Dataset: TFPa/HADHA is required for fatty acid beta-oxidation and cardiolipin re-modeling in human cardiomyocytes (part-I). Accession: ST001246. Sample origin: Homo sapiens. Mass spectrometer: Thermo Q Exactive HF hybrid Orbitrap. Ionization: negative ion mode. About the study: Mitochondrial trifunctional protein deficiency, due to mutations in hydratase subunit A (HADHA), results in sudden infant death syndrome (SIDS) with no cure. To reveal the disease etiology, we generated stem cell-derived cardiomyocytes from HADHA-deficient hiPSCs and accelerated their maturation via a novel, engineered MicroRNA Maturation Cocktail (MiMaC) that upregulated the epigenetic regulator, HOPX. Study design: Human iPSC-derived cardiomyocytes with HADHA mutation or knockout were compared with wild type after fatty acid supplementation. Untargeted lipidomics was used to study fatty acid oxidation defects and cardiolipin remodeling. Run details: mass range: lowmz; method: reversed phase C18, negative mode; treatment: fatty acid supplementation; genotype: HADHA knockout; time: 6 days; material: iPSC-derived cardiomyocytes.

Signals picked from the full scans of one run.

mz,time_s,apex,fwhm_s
403.1975,731,1.5e5,6
508.3762,731,1.5e5,3
208.3505,732,1.2e5,20
158.9821,733,1.6e5,20
998.0645,733,1.7e5,5
158.9667,734,1.6e5,3
100.9143,735,1.5e5,13
215.8989,735,1.4e5,15
1012.0802,736,2.0e5,2
228.2049,736,1.8e5,2
373.1868,736,1.7e5,18
217.1076,736,1.6e5,13
999.0667,736,1.3e5,4
155.0704,736,5.5e5,20
321.1554,736,2.6e5,25
405.2130,736,2.0e5,5
329.1758,736,2.0e5,23
213.1491,736,1.5e5,5
299.2016,736,1.5e5,3
560.2489,736,1.4e5,4
271.2279,736,1.3e5,9
383.1742,736,1.3e5,3
212.0513,737,1.3e5,9
227.0922,737,3.3e5,21
115.0752,737,2.4e5,21
1040.1115,737,1.6e5,4
431.2286,737,1.5e5,9
267.2330,737,1.3e5,5
447.2236,737,1.3e5,5
340.2361,737,1.2e5,2
423.4207,737,1.2e5,4
119.9458,738,7.1e5,25
379.1975,738,2.6e5,31
285.2708,738,2.1e5,16
299.1500,738,1.8e5,14
257.2393,738,1.6e5,3
301.2175,738,1.4e5,8
212.0210,738,5.0e5,3
339.3268,738,1.8e5,14
1054.1263,738,1.4e5,3
212.1001,738,1.4e5,5
189.8607,738,1.3e5,3
204.9400,739,1.5e5,22
290.0287,739,1.2e5,4
257.1394,739,1.9e5,9
417.2129,739,1.5e5,5
1082.1583,739,1.3e5,4
335.1714,739,1.3e5,8
1061.9422,740,3.4e5,2
303.1451,740,2.1e5,4
113.9970,740,1.5e5,2
157.9697,740,1.5e5,5
212.1305,740,6.6e5,19
253.2171,740,1.4e5,10
115.0388,740,1.4e5,4
417.3222,741,3.1e5,34
185.0812,741,2.5e5,23
199.1698,741,2.4e5,38
143.0703,741,2.1e5,26
359.1712,741,2.0e5,10
143.1066,741,1.8e5,17
367.3582,741,1.5e5,5
212.9263,741,1.5e5,3
477.2707,741,1.4e5,6
173.0811,741,1.3e5,14
391.2592,741,1.3e5,5
233.1028,741,1.3e5,11
173.0448,741,1.3e5,5
231.1237,741,1.2e5,5
477.2340,741,1.2e5,4
286.1116,741,9.8e5,33
281.2486,741,9.5e5,60
263.9499,741,9.1e5,30
311.1688,741,7.8e5,37
212.0162,741,7.7e5,6
171.1381,741,7.3e5,37
150.0009,741,5.5e5,36
241.2170,741,5.4e5,40
269.2486,741,5.3e5,35
290.9689,741,5.0e5,30
241.1078,741,4.4e5,24
333.1555,741,4.3e5,31
258.2518,741,4.2e5,33
212.1349,741,3.9e5,3
339.2328,741,3.7e5,32
473.2828,741,3.3e5,28
317.1605,741,3.1e5,30
347.1711,741,2.4e5,4
297.1530,741,2.4e5,7
305.1606,741,2.4e5,20
389.2911,741,2.3e5,13
265.1480,741,2.3e5,4
243.1236,741,2.2e5,23
375.2025,741,2.0e5,5
361.1870,741,1.9e5,19
289.1294,741,1.9e5,12
137.0597,741,1.8e5,4
225.1129,741,1.8e5,4
437.2397,741,1.8e5,2
145.0496,741,1.7e5,4
319.1399,741,1.7e5,9
199.0970,741,1.6e5,8
377.2184,741,1.6e5,2
327.1810,741,1.6e5,5
288.0669,741,1.5e5,2
403.3067,741,1.5e5,7
331.1763,741,1.5e5,13
274.1814,741,1.5e5,9
421.2077,741,1.5e5,4
433.2082,741,1.5e5,6
453.2342,741,1.4e5,3
211.2276,741,1.4e5,5
1096.1733,741,1.3e5,4
185.1175,741,1.3e5,8
329.1613,741,1.3e5,5
211.0971,741,1.3e5,8
465.2343,741,1.2e5,5
273.0983,741,1.2e5,7
231.0870,741,1.2e5,5
273.1345,742,2.7e5,33
130.9910,742,1.9e5,18
298.1299,742,1.8e5,5
244.9530,742,1.5e5,5
151.0390,743,3.6e5,39
297.2435,743,3.1e5,35
435.2237,743,2.0e5,6
481.3309,743,1.5e5,5
325.1843,743,1.1e6,37
227.2014,743,8.1e5,43
311.2956,743,3.1e5,24
297.2799,743,2.3e5,11
407.1918,743,2.1e5,5
352.2129,743,2.0e5,19
363.2026,743,1.9e5,10
315.1451,743,1.8e5,10
166.0321,743,1.7e5,6
290.0355,743,1.7e5,3
329.1521,743,1.5e5,9
473.2181,743,1.5e5,6
423.2238,743,1.4e5,5
299.2591,743,1.3e5,10
389.2182,743,1.3e5,2
409.2081,743,1.2e5,3
153.0910,743,1.2e5,6
159.0104,744,1.8e5,12
119.9458,744,7.7e5,19
100.9505,744,1.6e5,11
363.1663,744,1.5e5,10
247.1186,744,1.4e5,9
307.1399,744,1.4e5,6
387.2026,744,1.2e5,5
171.1018,746,3.0e5,34
294.1793,746,3.0e5,33
331.1398,746,1.8e5,5
277.1292,746,1.3e5,3
367.3581,746,1.2e5,5
134.0461,747,8.1e5,23
339.2000,747,4.5e5,28
223.9844,747,3.7e5,21
113.0596,747,3.6e5,35
269.2124,747,2.5e5,29
123.0109,747,2.1e5,28
389.1819,747,1.6e5,4
229.1078,747,1.6e5,3
275.1501,747,1.6e5,3
169.0862,747,1.4e5,5
393.2134,747,1.4e5,2
229.1444,747,1.3e5,2
477.2704,747,1.3e5,2
255.0873,747,1.2e5,11
409.2911,747,3.3e5,18
212.0933,747,2.1e5,12
291.1450,747,1.9e5,13
395.1922,747,1.6e5,10
221.1544,747,1.3e5,12
326.1876,748,2.2e5,5
245.1030,748,2.0e5,28
102.9307,748,6.9e5,38
287.1144,748,2.1e5,19
227.1285,748,1.4e5,3
195.1020,748,1.3e5,5
257.9473,749,3.5e5,25
435.2236,749,1.6e5,6
383.1743,749,1.4e5,4
363.2573,749,1.3e5,3
259.1187,749,3.3e5,34
213.9633,749,1.9e5,5
157.0860,749,1.6e5,10
357.1920,749,1.3e5,5
217.0282,749,2.4e5,16
213.1855,750,1.4e5,12
212.0150,751,5.2e5,3
129.0545,751,2.6e5,23
121.9428,751,2.6e5,33
345.1556,751,1.9e5,8
419.2288,751,1.5e5,6
153.8676,751,1.5e5,2
239.0955,752,7.1e5,31
100.9133,752,2.3e5,8
138.0186,752,1.3e5,2
